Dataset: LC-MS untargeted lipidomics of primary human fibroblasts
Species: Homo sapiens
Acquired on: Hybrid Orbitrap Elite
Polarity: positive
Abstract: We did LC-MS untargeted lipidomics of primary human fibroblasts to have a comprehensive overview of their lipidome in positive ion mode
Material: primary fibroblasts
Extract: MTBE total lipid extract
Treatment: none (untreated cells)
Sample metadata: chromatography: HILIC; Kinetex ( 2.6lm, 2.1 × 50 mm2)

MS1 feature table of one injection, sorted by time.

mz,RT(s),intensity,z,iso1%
465.377,243,6.8e3,-,-
286.921,243,6.8e3,-,-
666.639,243,6.1e3,-,-
579.422,243,5.8e3,-,-
629.717,243,4.7e3,-,-
349.003,243,3.7e3,-,-
703.508,244,1.1e4,-,-
347.183,244,4.7e3,-,-
737.546,244,4.3e3,-,-
427.389,244,3.9e3,-,-
279.948,245,8.9e3,-,-
303.948,245,8.6e3,-,-
344.035,245,6.0e3,-,-
400.342,245,4.5e3,-,-
513.838,245,4.0e3,-,-
220.206,245,3.8e3,-,-
430.316,246,7.4e3,-,-
314.916,246,7.0e3,-,-
696.437,246,5.6e3,-,-
354.909,246,4.9e3,-,-
223.108,246,4.6e3,-,-
325.870,246,4.3e3,-,-
430.389,246,4.3e3,-,-
354.285,247,1.0e4,-,-
444.405,247,1.0e4,-,-
282.279,247,7.2e3,-,-
384.772,247,6.0e3,-,-
417.377,247,5.7e3,-,-
363.172,247,4.3e3,-,-
277.201,247,3.8e3,-,-
331.150,248,8.6e3,-,-
380.337,248,5.7e3,-,-
277.915,248,5.4e3,-,-
267.196,248,4.5e3,-,-
284.961,249,1.1e4,-,-
371.327,249,8.1e3,-,-
284.207,249,5.9e3,-,-
340.212,249,5.8e3,-,-
325.220,249,4.6e3,-,-
205.086,249,4.5e3,-,-
